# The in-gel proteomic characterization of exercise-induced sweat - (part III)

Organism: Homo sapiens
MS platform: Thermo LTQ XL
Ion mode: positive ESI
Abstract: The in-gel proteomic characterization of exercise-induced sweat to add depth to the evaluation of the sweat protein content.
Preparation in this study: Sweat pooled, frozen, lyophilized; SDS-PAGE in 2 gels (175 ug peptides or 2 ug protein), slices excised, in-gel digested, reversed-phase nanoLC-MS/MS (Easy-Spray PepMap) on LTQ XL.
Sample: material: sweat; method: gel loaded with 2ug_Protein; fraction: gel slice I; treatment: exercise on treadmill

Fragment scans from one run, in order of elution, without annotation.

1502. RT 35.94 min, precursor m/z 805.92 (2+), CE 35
strong (>30%): 1038.65 1198.70 1254.67 357.32 599.93
medium (5-30%): 1236.58 1123.46 470.38 1141.65 1024.40 573.32 367.15 555.22 395.26 787.43 684.89 953.45
weak (<5%): 697.55

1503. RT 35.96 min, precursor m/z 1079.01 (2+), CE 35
strong (>30%): 1193.58 964.61
medium (5-30%): 1175.57 1061.14 1680.84 1176.66 963.96 1061.93 1041.63 1063.62 946.46
weak (<5%): 1264.66 1881.00 893.43 997.89 947.51 1581.85 989.15

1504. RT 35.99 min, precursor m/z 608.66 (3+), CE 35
strong (>30%): 780.63 667.68 724.00 590.45
medium (5-30%): 523.92 591.39 580.30 378.13 624.01 548.10 565.14 572.81 486.02 724.62 491.35 564.07 520.27 265.27

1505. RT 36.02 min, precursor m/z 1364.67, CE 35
strong (>30%): 689.51 1012.67
medium (5-30%): 560.54 802.70 1346.95 1018.55 671.58 1131.61
weak (<5%): 568.57 1329.85 994.74 666.61 1163.55 1113.64 676.25 805.46 919.55 1346.18

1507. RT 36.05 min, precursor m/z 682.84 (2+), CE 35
strong (>30%): 560.35 1012.72 1131.74 805.59 568.33 658.38 802.60 506.80 664.67 1018.53 234.26
medium (5-30%): 347.29 563.19 664.00 1131.13 648.53 446.34 919.57

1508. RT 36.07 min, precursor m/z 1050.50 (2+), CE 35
strong (>30%): 1193.62 907.50
medium (5-30%): 1175.63 1680.76 1176.72 889.41 1032.96 1006.55 1207.40
weak (<5%): 932.04 890.51 1094.70 893.63 998.04 1032.34 1007.65 802.55 989.35

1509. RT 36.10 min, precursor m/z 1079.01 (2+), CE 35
strong (>30%): 1193.59 964.56
medium (5-30%): 1175.59 1680.75 1061.56 1176.52 1060.77 1041.67 1264.68 1063.63 946.60
weak (<5%): 1881.07 1150.48 947.59 1007.47 1032.81 1629.85 998.13

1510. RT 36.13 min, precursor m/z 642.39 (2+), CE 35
strong (>30%): 624.33 633.34 733.55 623.55 513.04 632.59 548.45 533.46 456.46 611.65 502.44 625.09 842.68 521.20 826.42 771.64 595.99 435.93

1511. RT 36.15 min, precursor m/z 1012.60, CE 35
strong (>30%): 666.39 994.65 649.52 779.60 550.33
medium (5-30%): 453.27 762.51 995.70 802.70 567.34 560.42 734.58 638.37 751.62 866.56 648.58 522.38 621.51

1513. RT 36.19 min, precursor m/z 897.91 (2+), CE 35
strong (>30%): 777.54 1000.47 690.46
medium (5-30%): 880.32 798.50 447.34 1330.61 869.53 1018.48 633.49 1003.72 1348.61 1087.53 774.38 669.43 872.59 1105.53 879.52

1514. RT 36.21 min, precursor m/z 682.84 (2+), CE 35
strong (>30%): 664.37 560.39 1131.47 1012.62 1018.57 665.34 805.36 658.33 802.62 568.77 672.96
medium (5-30%): 650.61 569.49 654.42 638.31 919.20 446.34 648.16

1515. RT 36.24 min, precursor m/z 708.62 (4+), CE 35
strong (>30%): 645.40 690.54 740.55 895.88 776.22 832.68 698.97 699.58 691.51 882.05 677.03
medium (5-30%): 641.57 680.33 693.25 644.12 636.24 700.60 917.58

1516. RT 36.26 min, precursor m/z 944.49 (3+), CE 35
strong (>30%): 923.65
medium (5-30%): 1082.27 669.39 917.62 1168.67 1091.30
weak (<5%): 1451.86 909.62 1281.83 1352.79 1252.69 927.15 1069.56 924.90 781.46 535.61 677.13 641.67

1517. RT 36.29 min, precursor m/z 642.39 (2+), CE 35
strong (>30%): 624.35 633.56 601.43 632.61 771.56 502.45 623.46 548.34 700.71 533.44 521.02
medium (5-30%): 591.98 955.79 605.98 782.35 583.34 484.53 842.63

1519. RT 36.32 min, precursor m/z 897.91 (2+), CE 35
strong (>30%): 777.55 1000.54 690.50
medium (5-30%): 778.58 447.34 880.72 880.03 1018.48 1330.61 633.52 1001.65 1087.57 1348.62 1003.72 691.51 798.52 869.56 774.43

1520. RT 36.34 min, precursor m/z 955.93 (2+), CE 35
strong (>30%): 890.06
medium (5-30%): 1778.87 881.10
weak (<5%): 937.81 1790.84 387.30 1030.44 938.73 761.52 1360.61 749.54 1348.59 1000.68 419.36 933.64 872.02 1018.46 881.80

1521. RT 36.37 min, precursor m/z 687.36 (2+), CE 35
strong (>30%): 1012.73
medium (5-30%): 802.56 669.42 362.08 587.01 506.84 560.41 1140.63 667.41
weak (<5%): 668.45 344.30 670.20 678.41 554.36 1027.48 671.33 234.33 347.36

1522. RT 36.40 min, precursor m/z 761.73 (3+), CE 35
strong (>30%): 750.28 1069.06 1060.55 961.61 1069.71 653.19 1012.76 1004.02
medium (5-30%): 605.52 596.74 1074.67 662.05 846.52 744.32 962.67 947.35 741.32 1051.55

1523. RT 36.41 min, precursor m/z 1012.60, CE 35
strong (>30%): 666.53 994.70 649.48 995.70 779.44 762.59 550.42
medium (5-30%): 453.37 560.41 993.89 866.60 638.51 567.45 734.63 849.66 621.46 802.54 848.61

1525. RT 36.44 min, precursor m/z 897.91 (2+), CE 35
strong (>30%): 777.58 1000.49 690.51
medium (5-30%): 778.59 880.70 447.38 1018.45 880.05 1330.71 1001.61 633.42 1348.69 1087.57 1003.73 798.57 691.47 869.61 887.41

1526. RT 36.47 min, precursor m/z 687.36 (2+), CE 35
strong (>30%): 1012.64
medium (5-30%): 802.66 669.55 362.16 506.91 586.92 560.41 667.46 1140.67 668.44
weak (<5%): 572.35 554.25 344.24 347.21 234.14 219.14 671.61 814.46

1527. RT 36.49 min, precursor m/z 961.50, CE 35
strong (>30%): 846.51 685.47 702.46 944.59 617.43 684.67 943.59 667.40 903.36 942.74 589.28 798.53 815.47 572.24 554.45 526.22
medium (5-30%): 571.31 657.50

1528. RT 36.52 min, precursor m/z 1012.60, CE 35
strong (>30%): 666.39 994.77 779.38 649.37 995.72
medium (5-30%): 453.26 993.97 550.45 762.61 567.38 560.51 638.48 802.55 621.26 734.56 522.22 866.76 751.52

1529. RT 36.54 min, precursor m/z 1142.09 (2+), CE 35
strong (>30%): 1819.00 1124.07 1124.78 1029.35 1819.93 1438.03 1125.49 846.58 969.98 947.84 1666.75 1004.14 882.34
medium (5-30%): 1123.42 1781.08 910.21 1801.70 1012.70

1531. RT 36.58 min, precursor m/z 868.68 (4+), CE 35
strong (>30%): 1067.32 1096.33
medium (5-30%): 978.25 1048.37 949.23 1002.20 1002.90 1090.53 859.55 800.82 905.85 842.46 930.59 911.56 1093.62 731.54 660.47 1188.36

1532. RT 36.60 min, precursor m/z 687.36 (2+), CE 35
strong (>30%): 1012.67
medium (5-30%): 669.44 362.22 802.50 586.96 506.94 1140.73 560.37 667.50
weak (<5%): 668.48 347.33 344.06 1122.74 572.31 234.21 219.08 1027.61 554.41

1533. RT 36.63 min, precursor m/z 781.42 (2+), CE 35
strong (>30%): 674.41 888.52
medium (5-30%): 675.50 1047.68 763.78 889.57 870.53 419.32 1046.64 1143.70 506.36 916.68 1048.73
weak (<5%): 1056.61 871.57 1131.74 762.80 667.72

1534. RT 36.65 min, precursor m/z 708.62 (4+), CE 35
strong (>30%): 541.44 691.38 645.68
medium (5-30%): 523.52 740.81 882.31 776.11 413.41 832.77 896.33 677.18 535.46 585.06 699.34 576.19 644.99 863.14 476.30

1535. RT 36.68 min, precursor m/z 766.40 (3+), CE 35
strong (>30%): 748.35 754.84 749.25 746.30 1069.30 596.66 908.06 752.26 985.07 975.67 740.39
medium (5-30%): 716.91 653.49 706.85 605.82 756.75 622.19 643.83

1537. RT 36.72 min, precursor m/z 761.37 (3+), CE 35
strong (>30%): 920.42 833.34 1069.32 1020.39 750.25 705.20 917.33 977.05 855.84 921.38 961.64 1004.69 882.74
medium (5-30%): 1021.31 605.35 1060.87 1012.77 648.61

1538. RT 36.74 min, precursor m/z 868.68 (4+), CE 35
strong (>30%): 1067.37 1002.34 1096.33
medium (5-30%): 949.28 905.77 978.19 1048.18 1017.06 850.64 859.73 800.69 1093.59 930.73 1017.99 911.35 1057.87 1188.67 660.53

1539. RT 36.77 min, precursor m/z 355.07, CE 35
strong (>30%): 267.01
medium (5-30%): 284.92 337.11
weak (<5%): 339.18 336.34 269.00 327.20

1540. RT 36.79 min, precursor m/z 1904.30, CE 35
strong (>30%): 1356.48 1544.80 1839.79
medium (5-30%): 1886.33

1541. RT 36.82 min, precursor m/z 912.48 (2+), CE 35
strong (>30%): 1046.65 1047.69
medium (5-30%): 1333.68 1246.77 699.39 724.22 760.34 836.58 894.57 895.54 1159.87 742.43 1247.93 1334.97 890.40 629.24 1029.61 667.39

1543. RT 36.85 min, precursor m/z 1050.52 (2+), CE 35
strong (>30%): 1207.58 893.58 875.61 1032.92 1189.73
medium (5-30%): 1190.70 876.56 1694.84 1094.54 1006.77 1075.55 1033.87 1172.63 1007.68 894.56 988.68
weak (<5%): 1208.69 1894.89

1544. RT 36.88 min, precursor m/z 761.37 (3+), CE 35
strong (>30%): 920.41 1069.39 1020.97 705.21 750.42 833.01 833.76 855.77 1060.66 1020.14 961.59 917.89 605.41
medium (5-30%): 744.42 882.78 1012.69 1004.86 917.04

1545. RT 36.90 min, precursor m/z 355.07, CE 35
strong (>30%): 267.02
medium (5-30%): 285.04 337.21
weak (<5%): 339.11 284.42 269.09 336.57 327.27

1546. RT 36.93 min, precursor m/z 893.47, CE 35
strong (>30%): 875.64 876.56
medium (5-30%): 874.91 670.48 802.44 858.58 688.32 880.66 757.48 785.50 488.36 784.64 874.20 865.10 389.43
weak (<5%): 779.25 857.82 575.47

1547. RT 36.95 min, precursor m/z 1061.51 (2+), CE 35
strong (>30%): 915.58 1229.76 1043.99 1044.80 916.83 1031.46
medium (5-30%): 1207.54 1190.53 1007.62 897.59 893.51 1043.07 929.60 1189.53 1230.84 947.58 1717.02 898.54

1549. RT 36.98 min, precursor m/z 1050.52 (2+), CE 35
strong (>30%): 1207.62 893.52 875.54 1189.58 1033.34
medium (5-30%): 1190.63 1032.61 1193.63 907.57 876.62 1694.89 1007.54 1208.73 1006.64 1206.99 988.65 1172.63 989.64

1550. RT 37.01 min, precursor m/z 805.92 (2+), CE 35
strong (>30%): 1038.62 1198.67 1254.64 357.27
medium (5-30%): 599.94 1236.56 1123.49 470.32 1024.33 788.38 1141.64 953.34 787.54 555.06 395.06 367.22 573.21 1368.91

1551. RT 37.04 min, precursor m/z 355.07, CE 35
strong (>30%): 267.04
medium (5-30%): 284.93 337.14 339.15
weak (<5%): 336.47 269.10 327.20

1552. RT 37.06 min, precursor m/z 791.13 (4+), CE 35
strong (>30%): 967.11 929.22 891.82 891.17
medium (5-30%): 862.53 966.49 773.82 772.94 774.65 885.44 833.37
weak (<5%): 265.11 973.84 378.14 955.17 748.16 725.46 237.18

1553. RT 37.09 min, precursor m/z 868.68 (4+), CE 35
strong (>30%): 1067.24 1002.44 1096.46 949.40 1067.93 859.60 978.23 911.65 800.91
medium (5-30%): 905.73 1048.11 930.66 850.82 1048.89 848.38 1003.30 660.46 851.66

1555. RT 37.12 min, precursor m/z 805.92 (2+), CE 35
strong (>30%): 1038.64 1198.73 1254.63 357.38 599.87
medium (5-30%): 1236.47 1123.43 470.42 1024.32 1141.57 395.10 787.19 573.26 788.03 367.26 711.52 555.28 1198.11

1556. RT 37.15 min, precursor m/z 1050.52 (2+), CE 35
strong (>30%): 1207.59 893.57 875.57 1032.74
medium (5-30%): 1189.63 1190.61 1033.40 876.49 907.51 1208.69 1694.83 1006.75 1193.92 1007.49 1094.62 1894.95 1075.82 938.88

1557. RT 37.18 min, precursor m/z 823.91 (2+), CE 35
strong (>30%): 947.62 799.41 848.52 805.63 700.31 1167.80 948.60
medium (5-30%): 806.62 750.82 701.37 849.63 898.50 749.39 636.45 788.24 751.57 807.53 1168.84

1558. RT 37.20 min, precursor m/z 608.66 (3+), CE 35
strong (>30%): 780.54 667.50 724.19 781.17 523.73 590.22 591.16
medium (5-30%): 668.17 378.04 580.44 265.00 588.00 624.05 237.11 490.71 589.02 472.84 1046.72

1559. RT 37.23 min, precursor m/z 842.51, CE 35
strong (>30%): 387.46 823.93 824.79 825.68
medium (5-30%): 555.36 671.95 819.71 357.28 456.45 811.07 584.39 807.64 828.26 729.42 438.23 803.48 772.65 816.89

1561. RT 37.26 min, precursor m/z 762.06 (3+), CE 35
strong (>30%): 1069.48 750.22 1020.62 920.34 833.49 961.60 1060.83 705.19 1004.39 917.80 744.39
medium (5-30%): 605.70 921.30 855.56 596.64 856.31 882.54 977.24

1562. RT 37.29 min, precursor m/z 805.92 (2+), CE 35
strong (>30%): 1038.63 1198.71 1254.63 357.26
medium (5-30%): 599.95 1123.58 1236.54 470.40 1024.43 787.29 788.10 1141.75 367.18 395.09 684.74 573.29 555.29 711.56

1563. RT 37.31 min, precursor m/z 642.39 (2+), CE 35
strong (>30%): 623.74 771.55 624.56 601.45 842.68 533.52 521.04 584.49 955.67 502.62 700.49
medium (5-30%): 633.41 512.95 548.25 625.55 782.64 598.70 583.06

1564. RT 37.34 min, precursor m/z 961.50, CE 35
strong (>30%): 943.37 903.21 846.69 702.47 944.71 617.53 685.32 571.57 657.17
medium (5-30%): 815.30 947.24 554.22 942.55 667.27 473.30 938.71 589.34 458.00

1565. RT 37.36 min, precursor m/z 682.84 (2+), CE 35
strong (>30%): 664.41 665.32
medium (5-30%): 673.27 642.02 560.36 507.01 661.27 646.45 569.42 623.10 568.40 654.52 1012.68 443.13 638.03 588.69 457.17 639.35

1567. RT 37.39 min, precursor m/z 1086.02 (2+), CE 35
strong (>30%): 964.56 1207.57
medium (5-30%): 1189.64 1068.52 1190.62 1694.80 946.59 1048.77
weak (<5%): 1278.81 947.69 893.47 1007.57 1676.87 1039.82 1059.62 1595.86 1005.12 996.20

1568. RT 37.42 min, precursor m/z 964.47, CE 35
strong (>30%): 670.35 946.64 947.59 872.51 389.31 889.56 871.56 488.27 785.41 802.45
medium (5-30%): 688.55 784.46 575.46 854.49 571.23 757.26 739.29 557.28

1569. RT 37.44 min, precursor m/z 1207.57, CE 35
strong (>30%): 1189.59 1190.67
medium (5-30%): 1075.62 1172.39 1171.43
weak (<5%): 1006.46 894.43 1179.49 1076.78 773.18 663.31 875.49 1004.47 1093.69 1058.30 1154.68 893.31 981.57

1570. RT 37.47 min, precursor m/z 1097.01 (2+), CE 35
strong (>30%): 986.60 1229.82
medium (5-30%): 987.64 964.61 1079.72 1207.63 1189.68 1190.64 1078.76 1059.89 1716.97 1230.94 1016.32 950.51 991.25 1208.62 1007.38 965.61

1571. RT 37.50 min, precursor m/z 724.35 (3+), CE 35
strong (>30%): 1046.64 706.36 714.85 1047.73 705.34 978.73 524.09 707.38
medium (5-30%): 608.35 709.42 660.60 678.06 443.13 659.69 596.64 713.64 418.78 712.39

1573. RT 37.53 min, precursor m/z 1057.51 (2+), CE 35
strong (>30%): 1207.59 907.58
medium (5-30%): 1189.66 1190.59 889.56 1694.78 1039.77 939.07
weak (<5%): 890.55 1020.60 1221.63 893.40 1040.48 1094.57 802.46 1005.09 1007.64 1595.83
